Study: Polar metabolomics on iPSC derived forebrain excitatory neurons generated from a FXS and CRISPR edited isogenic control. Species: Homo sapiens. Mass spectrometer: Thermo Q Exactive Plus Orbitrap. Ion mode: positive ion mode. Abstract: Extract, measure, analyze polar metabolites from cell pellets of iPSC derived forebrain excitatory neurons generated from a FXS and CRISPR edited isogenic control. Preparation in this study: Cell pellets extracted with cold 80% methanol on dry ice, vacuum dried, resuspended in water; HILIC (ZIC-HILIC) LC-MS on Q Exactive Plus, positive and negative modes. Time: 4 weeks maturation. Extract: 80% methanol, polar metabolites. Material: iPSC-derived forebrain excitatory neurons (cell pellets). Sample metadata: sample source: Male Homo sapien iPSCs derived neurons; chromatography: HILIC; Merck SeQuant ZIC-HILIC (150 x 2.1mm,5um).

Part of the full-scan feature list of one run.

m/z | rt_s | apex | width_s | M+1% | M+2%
167.091 | 576 | 2.3e4 | 13 | - | -
111.056 | 578 | 3.4e5 | 6 | 10 | -
184.067 | 578 | 2.4e5 | 23 | - | -
120.966 | 578 | 1.6e5 | 23 | - | -
104.104 | 578 | 1.0e5 | 39 | - | -
565.083 | 578 | 8.2e4 | 9 | - | -
205.035 | 578 | 6.2e4 | 19 | - | -
104.097 | 578 | 4.7e4 | 22 | - | -
444.960 | 578 | 4.4e4 | 7 | - | -
156.150 | 578 | 3.5e4 | 17 | - | -
418.969 | 578 | 3.3e4 | 6 | - | -
227.103 | 578 | 3.1e4 | 35 | - | -
706.103 | 578 | 3.1e4 | 7 | - | -
153.066 | 578 | 3.0e4 | 19 | - | -
321.952 | 578 | 3.0e4 | 9 | - | -
118.099 | 578 | 2.8e4 | 9 | - | -
118.074 | 578 | 2.7e4 | 30 | - | -
323.108 | 579 | 3.9e5 | 20 | 16 | -
214.082 | 579 | 3.2e5 | 12 | 11 | -
500.968 | 579 | 4.1e4 | 9 | - | -
375.927 | 579 | 3.6e4 | 20 | - | -
232.169 | 579 | 3.3e4 | 14 | - | -
154.097 | 579 | 3.3e4 | 30 | - | -
203.107 | 579 | 2.9e4 | 35 | - | -
173.129 | 579 | 2.8e4 | 10 | - | -
170.093 | 579 | 2.3e4 | 12 | - | -
299.970 | 581 | 8.4e4 | 7 | - | -
589.029 | 581 | 7.5e4 | 10 | - | -
258.110 | 581 | 4.5e4 | 17 | - | -
401.918 | 581 | 4.2e4 | 44 | - | -
353.207 | 581 | 4.0e4 | 150 | - | -
400.976 | 581 | 3.4e4 | 22 | - | -
252.144 | 581 | 3.3e4 | 13 | - | -
104.037 | 581 | 3.2e4 | 23 | - | -
146.118 | 581 | 2.3e4 | 16 | - | -
111.056 | 582 | 4.6e5 | 10 | 8 | -
308.091 | 582 | 1.2e5 | 26 | - | -
422.978 | 582 | 1.1e5 | 10 | - | -
206.066 | 582 | 7.1e4 | 33 | - | -
332.108 | 582 | 5.2e4 | 13 | - | -
220.082 | 582 | 5.0e4 | 20 | - | -
611.011 | 582 | 3.9e4 | 7 | - | -
166.097 | 582 | 3.7e4 | 23 | - | -
137.082 | 582 | 3.5e4 | 28 | - | -
105.113 | 582 | 3.3e4 | 10 | - | -
164.070 | 582 | 2.1e4 | 30 | - | -
379.936 | 584 | 1.4e5 | 17 | - | -
545.987 | 584 | 9.1e4 | 12 | - | -
198.080 | 584 | 6.9e4 | 23 | - | -
278.087 | 584 | 6.5e4 | 14 | - | -
121.076 | 584 | 5.8e4 | 29 | - | -
567.969 | 584 | 5.2e4 | 9 | - | -
473.904 | 584 | 5.0e4 | 16 | - | -
502.944 | 585 | 1.7e5 | 12 | - | -
296.097 | 585 | 1.4e5 | 20 | - | -
457.926 | 585 | 5.1e4 | 17 | - | -
122.060 | 585 | 3.5e4 | 32 | - | -
135.076 | 585 | 3.2e4 | 32 | - | -
241.179 | 585 | 2.7e4 | 19 | - | -
459.902 | 587 | 3.3e5 | 16 | - | -
335.073 | 587 | 1.0e5 | 12 | - | -
524.927 | 587 | 7.2e4 | 14 | - | -
174.076 | 587 | 5.1e4 | 41 | - | -
276.155 | 587 | 5.1e4 | 13 | - | -
147.092 | 587 | 4.0e4 | 17 | - | -
310.113 | 587 | 3.7e4 | 14 | - | -
238.180 | 587 | 3.5e4 | 51 | - | -
128.107 | 587 | 2.8e4 | 9 | - | -
135.092 | 587 | 2.7e4 | 28 | - | -
298.059 | 588 | 6.0e4 | 19 | - | -
167.082 | 588 | 4.4e4 | 65 | - | -
519.869 | 588 | 3.8e4 | 14 | - | -
148.087 | 588 | 3.4e4 | 35 | - | -
137.059 | 588 | 3.3e4 | 14 | - | -
202.108 | 588 | 2.8e4 | 164 | - | -
205.004 | 588 | 2.7e4 | 19 | - | -
181.097 | 588 | 2.0e4 | 7 | - | -
481.884 | 589 | 1.6e5 | 20 | - | -
134.045 | 589 | 1.0e5 | 17 | - | -
126.055 | 589 | 7.2e4 | 36 | - | -
184.097 | 589 | 5.9e4 | 13 | - | -
309.973 | 589 | 3.9e4 | 9 | - | -
190.071 | 589 | 3.8e4 | 33 | - | -
503.866 | 589 | 3.7e4 | 23 | - | -
120.056 | 589 | 3.5e4 | 32 | - | -
290.146 | 589 | 2.5e4 | 12 | - | -
192.033 | 589 | 2.4e4 | 9 | - | -
149.082 | 589 | 2.2e4 | 20 | - | -
223.075 | 591 | 3.3e5 | 14 | 9 | -
98.985 | 591 | 2.5e5 | 14 | - | -
336.894 | 591 | 2.3e5 | 28 | - | -
304.079 | 591 | 9.0e4 | 19 | - | -
212.085 | 591 | 6.5e4 | 73 | - | -
599.835 | 591 | 3.9e4 | 16 | - | -
196.961 | 591 | 3.2e4 | 12 | - | -
257.149 | 591 | 3.2e4 | 13 | - | -
121.069 | 591 | 3.1e4 | 27 | - | -
185.128 | 591 | 2.4e4 | 20 | - | -
113.060 | 591 | 2.3e4 | 13 | - | -
204.007 | 591 | 1.9e4 | 9 | - | -
319.072 | 592 | 1.0e5 | 9 | - | -
140.071 | 592 | 9.5e4 | 13 | - | -
140.011 | 592 | 8.1e4 | 16 | - | -
396.861 | 592 | 3.4e4 | 25 | - | -
476.827 | 592 | 3.3e4 | 22 | - | -
160.097 | 592 | 2.9e4 | 58 | - | -
286.237 | 592 | 2.7e4 | 9 | - | -
658.741 | 592 | 2.5e4 | 12 | - | -
283.019 | 592 | 2.3e4 | 7 | - | -
107.071 | 592 | 2.3e4 | 28 | - | -
190.050 | 594 | 5.4e4 | 16 | - | -
228.123 | 594 | 4.1e4 | 62 | - | -
283.967 | 594 | 3.7e4 | 41 | - | -
118.098 | 594 | 3.3e4 | 13 | - | -
149.071 | 594 | 2.4e4 | 22 | - | -
176.092 | 594 | 2.3e4 | 10 | - | -
373.322 | 594 | 2.1e4 | 26 | - | -
438.842 | 595 | 2.8e5 | 23 | - | -
118.082 | 595 | 7.0e4 | 78 | - | -
389.131 | 595 | 2.4e4 | 6 | - | -
133.061 | 595 | 2.4e4 | 13 | - | -
96.064 | 595 | 2.2e4 | 14 | - | -
252.071 | 597 | 3.8e5 | 14 | 9 | -
234.061 | 597 | 1.7e5 | 13 | - | -
140.070 | 597 | 1.1e5 | 6 | - | -
264.071 | 597 | 9.3e4 | 13 | - | -
346.041 | 597 | 4.6e4 | 12 | - | -
246.061 | 597 | 3.8e4 | 12 | - | -
153.066 | 597 | 2.8e4 | 25 | - | -
324.059 | 598 | 1.9e5 | 12 | - | -
447.067 | 598 | 1.7e5 | 13 | 14 | -
460.824 | 598 | 1.1e5 | 26 | - | -
236.957 | 598 | 4.6e4 | 74 | - | -
482.806 | 598 | 3.1e4 | 17 | - | -
150.091 | 598 | 3.1e4 | 64 | - | -
107.049 | 598 | 2.6e4 | 26 | - | -
112.059 | 598 | 2.2e4 | 7 | - | -
216.050 | 600 | 8.3e4 | 14 | - | -
165.102 | 600 | 7.1e4 | 35 | - | -
433.887 | 600 | 4.3e4 | 19 | - | -
213.123 | 600 | 3.5e4 | 61 | - | -
89.060 | 600 | 3.4e4 | 35 | - | -
456.840 | 600 | 3.3e4 | 33 | - | -
417.860 | 600 | 3.0e4 | 14 | - | -
112.040 | 600 | 2.6e4 | 32 | - | -
190.134 | 600 | 2.5e4 | 13 | - | -
416.882 | 600 | 2.4e4 | 16 | - | -
128.082 | 600 | 2.4e4 | 13 | - | -
105.070 | 600 | 2.3e4 | 35 | - | -
430.861 | 601 | 1.1e5 | 39 | - | -
309.093 | 601 | 5.5e4 | 15 | - | -
578.775 | 601 | 3.7e4 | 26 | - | -
256.927 | 601 | 2.8e4 | 30 | - | -
124.112 | 601 | 2.1e4 | 7 | - | -
205.082 | 602 | 4.1e4 | 13 | - | -
363.103 | 602 | 3.7e4 | 9 | - | -
168.102 | 602 | 2.8e4 | 33 | - | -
498.809 | 604 | 4.1e4 | 20 | - | -
278.202 | 604 | 2.4e4 | 12 | - | -
373.911 | 605 | 9.2e4 | 39 | - | -
118.082 | 605 | 6.1e4 | 15 | - | -
209.128 | 605 | 4.1e4 | 83 | - | -
154.097 | 605 | 3.0e4 | 36 | - | -
280.162 | 605 | 2.7e4 | 25 | - | -
335.931 | 605 | 2.4e4 | 13 | - | -
111.092 | 607 | 4.5e5 | 36 | - | -
414.884 | 607 | 1.3e5 | 38 | - | -
140.071 | 607 | 1.2e5 | 13 | - | -
220.009 | 607 | 8.3e4 | 12 | - | -
332.884 | 607 | 3.9e4 | 77 | - | -
171.138 | 607 | 3.3e4 | 30 | - | -
132.056 | 607 | 3.0e4 | 22 | - | -
186.016 | 607 | 2.8e4 | 7 | - | -
405.009 | 608 | 4.2e5 | 13 | 10 | -
118.061 | 608 | 1.3e5 | 19 | - | -
589.045 | 608 | 7.4e4 | 12 | - | -
529.971 | 608 | 4.6e4 | 17 | - | -
257.149 | 608 | 3.4e4 | 6 | - | -
170.081 | 608 | 2.7e4 | 16 | - | -
226.107 | 608 | 2.6e4 | 25 | - | -
627.948 | 608 | 2.3e4 | 13 | - | -
422.035 | 610 | 1.1e5 | 15 | - | -
584.089 | 610 | 9.9e4 | 13 | - | -
191.066 | 610 | 4.2e4 | 13 | - | -
197.129 | 610 | 2.9e4 | 41 | - | -
147.065 | 610 | 2.2e4 | 22 | - | -
706.081 | 611 | 1.2e5 | 16 | - | -
529.986 | 611 | 4.3e4 | 20 | - | -
319.113 | 611 | 3.9e4 | 10 | - | -
221.074 | 611 | 3.0e4 | 28 | - | -
115.964 | 611 | 2.9e4 | 20 | - | -
158.165 | 611 | 2.9e4 | 20 | - | -
127.123 | 611 | 2.8e4 | 36 | - | -
119.093 | 611 | 1.7e4 | 9 | - | -
205.155 | 613 | 2.1e5 | 16 | - | -
105.104 | 613 | 1.3e5 | 25 | - | -
618.448 | 613 | 6.9e4 | 17 | - | -
706.511 | 613 | 6.6e4 | 16 | - | -
104.119 | 613 | 5.2e4 | 15 | - | -
219.043 | 613 | 5.0e4 | 10 | - | -
104.073 | 613 | 3.7e4 | 28 | - | -
426.991 | 613 | 3.1e4 | 9 | - | -
205.004 | 613 | 2.7e4 | 9 | - | -
179.118 | 613 | 2.5e4 | 38 | - | -
81.070 | 613 | 2.5e4 | 15 | - | -
388.078 | 614 | 4.3e5 | 10 | 12 | -
237.054 | 614 | 1.8e5 | 12 | - | -
291.130 | 614 | 1.1e5 | 12 | - | -
706.368 | 614 | 1.0e5 | 16 | - | -
124.041 | 614 | 5.5e4 | 54 | - | -
291.064 | 614 | 5.4e4 | 12 | - | -
420.051 | 614 | 4.6e4 | 7 | - | -
410.060 | 614 | 4.0e4 | 7 | - | -
189.123 | 614 | 3.5e4 | 59 | - | -
278.909 | 614 | 3.5e4 | 17 | - | -
238.144 | 614 | 3.1e4 | 42 | - | -
181.097 | 614 | 2.9e4 | 31 | - | -
177.957 | 614 | 2.6e4 | 13 | - | -
182.024 | 614 | 2.6e4 | 22 | - | -
173.165 | 614 | 2.5e4 | 10 | - | -
618.073 | 616 | 1.6e5 | 20 | - | -
104.117 | 616 | 7.6e4 | 13 | - | -
705.796 | 616 | 4.5e4 | 10 | - | -
118.074 | 616 | 2.2e4 | 16 | - | -
166.097 | 616 | 1.8e4 | 10 | - | -
617.947 | 617 | 2.5e5 | 12 | - | -
617.822 | 617 | 1.5e5 | 13 | - | -
706.225 | 617 | 1.5e5 | 16 | - | -
140.071 | 617 | 9.3e4 | 15 | - | -
358.876 | 617 | 9.0e4 | 39 | - | -
143.118 | 617 | 4.4e4 | 44 | - | -
706.654 | 617 | 3.7e4 | 17 | - | -
182.092 | 617 | 3.3e4 | 16 | - | -
538.083 | 617 | 2.5e4 | 7 | - | -
206.158 | 617 | 2.1e4 | 10 | - | -
618.198 | 618 | 1.2e5 | 9 | - | -
239.106 | 618 | 4.0e4 | 53 | - | -
823.593 | 618 | 3.8e4 | 13 | 94 | -
137.071 | 618 | 3.5e4 | 15 | - | -
207.107 | 618 | 3.3e4 | 276 | - | -
183.975 | 618 | 3.2e4 | 22 | - | -
139.098 | 620 | 9.5e4 | 29 | - | -
705.938 | 621 | 8.8e4 | 19 | - | -
618.323 | 621 | 7.9e4 | 25 | - | -
261.037 | 621 | 6.0e4 | 12 | - | -
120.091 | 621 | 4.8e4 | 50 | - | -
744.082 | 621 | 3.0e4 | 13 | - | -
104.111 | 623 | 1.2e5 | 15 | - | -
123.075 | 623 | 8.6e4 | 32 | - | -
427.095 | 623 | 6.9e4 | 15 | - | -
88.040 | 623 | 6.7e4 | 9 | - | -
617.696 | 623 | 6.5e4 | 16 | - | -
195.076 | 623 | 4.6e4 | 10 | - | -
149.071 | 623 | 3.4e4 | 9 | - | -
163.098 | 624 | 6.2e4 | 41 | - | -
136.039 | 624 | 5.8e4 | 12 | - | -
222.112 | 624 | 4.6e4 | 37 | - | -
378.187 | 624 | 3.8e4 | 6 | - | -
137.059 | 624 | 2.8e4 | 61 | - | -
143.154 | 624 | 2.3e4 | 15 | - | -
111.092 | 626 | 4.8e5 | 9 | - | -
420.161 | 626 | 7.2e4 | 10 | - | -
446.117 | 626 | 6.0e4 | 12 | - | -
475.203 | 626 | 5.4e4 | 10 | - | -
609.188 | 626 | 4.1e4 | 7 | - | -
156.981 | 626 | 3.9e4 | 60 | - | -
441.021 | 626 | 3.3e4 | 10 | - | -
425.044 | 626 | 3.3e4 | 13 | - | -
153.066 | 626 | 3.3e4 | 125 | - | -
156.150 | 626 | 2.5e4 | 15 | - | -
158.045 | 627 | 3.2e5 | 13 | - | -
102.055 | 627 | 3.2e5 | 16 | - | -
269.077 | 627 | 2.1e5 | 13 | - | -
343.054 | 627 | 2.0e5 | 13 | 15 | -
263.087 | 627 | 1.8e5 | 15 | - | -
241.082 | 627 | 1.5e5 | 13 | - | -
408.161 | 627 | 1.4e5 | 13 | - | -
349.062 | 627 | 1.3e5 | 15 | - | -
366.150 | 627 | 1.0e5 | 10 | - | -
653.152 | 627 | 5.5e4 | 7 | - | -
266.109 | 627 | 4.7e4 | 25 | - | -
171.076 | 627 | 4.1e4 | 31 | - | -
545.003 | 627 | 3.8e4 | 15 | - | -
76.274 | 627 | 3.0e4 | 7 | - | -
70.130 | 627 | 3.0e4 | 6 | - | -
105.070 | 627 | 2.6e4 | 18 | - | -
123.040 | 629 | 4.6e5 | 15 | 17 | -
190.107 | 629 | 1.6e5 | 221 | - | -
245.077 | 629 | 6.1e4 | 13 | - | -
277.103 | 629 | 5.6e4 | 12 | - | -
523.021 | 629 | 4.9e4 | 13 | - | -
538.167 | 629 | 4.8e4 | 12 | - | -
538.998 | 629 | 4.8e4 | 12 | - | -
404.203 | 629 | 4.4e4 | 9 | - | -
392.166 | 629 | 4.2e4 | 10 | - | -
134.071 | 629 | 3.8e4 | 180 | - | -
100.112 | 630 | 3.4e5 | 38 | - | -
447.039 | 630 | 1.1e5 | 15 | - | -
118.091 | 630 | 7.4e4 | 69 | - | -
131.082 | 630 | 3.1e4 | 20 | - | -
619.947 | 630 | 2.9e4 | 17 | - | -
146.118 | 630 | 2.8e4 | 41 | - | -
267.118 | 630 | 2.3e4 | 17 | - | -
73.077 | 632 | 9.8e4 | 60 | - | -
198.080 | 632 | 7.3e4 | 34 | - | -
442.147 | 632 | 4.0e4 | 12 | - | -
159.100 | 632 | 2.4e4 | 51 | - | -
199.108 | 632 | 2.4e4 | 19 | - | -
104.111 | 633 | 7.5e4 | 29 | - | -
137.082 | 633 | 3.6e4 | 138 | - | -
285.200 | 633 | 2.3e4 | 13 | - | -
140.071 | 635 | 7.6e4 | 39 | - | -
316.961 | 635 | 5.3e4 | 68 | - | -
175.144 | 635 | 3.9e4 | 28 | - | -
336.092 | 635 | 3.0e4 | 9 | - | -
120.056 | 635 | 2.1e4 | 9 | - | -
159.076 | 635 | 2.1e4 | 16 | - | -
452.843 | 636 | 6.9e4 | 26 | - | -
149.082 | 636 | 4.0e4 | 70 | - | -
460.824 | 636 | 2.9e4 | 20 | - | -
354.035 | 636 | 2.9e4 | 19 | - | -
221.017 | 636 | 2.4e4 | 22 | - | -
190.134 | 636 | 2.1e4 | 22 | - | -
357.934 | 637 | 1.4e5 | 71 | - | -
134.045 | 637 | 6.8e4 | 15 | - | -
336.140 | 637 | 6.2e4 | 12 | - | -
278.910 | 637 | 5.4e4 | 23 | - | -
313.064 | 637 | 4.0e4 | 9 | - | -
237.955 | 637 | 3.0e4 | 23 | - | -
164.115 | 637 | 2.0e4 | 9 | - | -
120.966 | 639 | 2.7e4 | 18 | - | -
709.647 | 640 | 7.3e4 | 9 | - | -
291.082 | 640 | 7.1e4 | 12 | - | -
621.568 | 640 | 3.4e4 | 13 | - | -
484.276 | 640 | 3.2e4 | 12 | - | -
132.056 | 640 | 2.3e4 | 18 | - | -
194.113 | 640 | 1.8e4 | 16 | - | -
242.642 | 642 | 3.6e5 | 15 | 27 | -
709.790 | 642 | 9.2e4 | 22 | - | -
436.866 | 642 | 7.2e4 | 23 | - | -
828.087 | 642 | 7.0e4 | 19 | - | -
354.866 | 642 | 6.5e4 | 28 | - | -
710.506 | 642 | 4.7e4 | 25 | - | -
480.830 | 642 | 2.9e4 | 25 | - | -
456.840 | 642 | 2.8e4 | 28 | - | -
178.058 | 642 | 2.4e4 | 12 | - | -
335.931 | 642 | 1.8e4 | 13 | - | -
212.109 | 642 | 1.8e4 | 9 | - | -
150.128 | 642 | 1.7e4 | 13 | - | -
123.040 | 643 | 4.6e5 | 7 | - | -
262.907 | 643 | 2.2e5 | 23 | - | -
709.934 | 643 | 1.7e5 | 16 | - | -
134.118 | 643 | 9.4e4 | 28 | - | -
379.916 | 643 | 7.8e4 | 28 | - | -
382.865 | 643 | 7.6e4 | 23 | - | -
340.081 | 643 | 6.4e4 | 12 | - | -
240.925 | 643 | 5.0e4 | 60 | - | -
621.192 | 643 | 4.9e4 | 16 | - | -
828.422 | 643 | 4.2e4 | 16 | - | -
402.840 | 643 | 3.9e4 | 25 | - | -
474.825 | 643 | 3.7e4 | 25 | - | -
306.082 | 643 | 3.3e4 | 10 | - | -
360.883 | 643 | 2.9e4 | 15 | - | -
238.180 | 643 | 2.8e4 | 53 | - | -
149.071 | 643 | 2.5e4 | 26 | - | -
181.097 | 643 | 2.2e4 | 9 | - | -
380.858 | 645 | 1.1e5 | 26 | - | -
275.934 | 645 | 8.5e4 | 42 | - | -
458.848 | 645 | 8.0e4 | 22 | - | -
827.921 | 645 | 5.2e4 | 23 | 134 | -
183.975 | 645 | 4.7e4 | 26 | - | -
395.893 | 645 | 4.1e4 | 31 | - | -
124.938 | 645 | 3.1e4 | 29 | - | -
376.848 | 645 | 3.0e4 | 25 | - | -
418.842 | 645 | 2.9e4 | 16 | - | -
277.967 | 645 | 2.8e4 | 34 | - | -
154.098 | 645 | 2.4e4 | 10 | - | -
204.008 | 645 | 2.0e4 | 12 | - | -
710.363 | 646 | 7.3e4 | 19 | - | -
123.081 | 646 | 2.5e4 | 10 | - | -
173.165 | 646 | 2.3e4 | 15 | - | -
235.180 | 646 | 2.1e4 | 18 | - | -
710.077 | 648 | 1.7e5 | 16 | - | -
238.038 | 648 | 3.7e4 | 10 | - | -
710.220 | 649 | 1.2e5 | 19 | - | -
140.082 | 649 | 1.1e5 | 93 | - | -
621.318 | 649 | 6.5e4 | 7 | - | -
257.005 | 649 | 5.6e4 | 18 | - | -
278.987 | 649 | 5.4e4 | 12 | - | -
300.969 | 649 | 3.0e4 | 15 | - | -
98.985 | 649 | 3.0e4 | 37 | - | -
322.873 | 649 | 2.9e4 | 16 | - | -
350.895 | 649 | 2.7e4 | 15 | - | -
195.138 | 649 | 1.9e4 | 22 | - | -
712.218 | 651 | 7.1e4 | 12 | - | -
74.095 | 651 | 5.8e4 | 25 | - | -
293.945 | 651 | 2.9e4 | 41 | - | -
236.995 | 651 | 2.6e4 | 15 | - | -
172.146 | 651 | 2.3e4 | 16 | - | -
444.031 | 652 | 3.7e4 | 16 | - | -
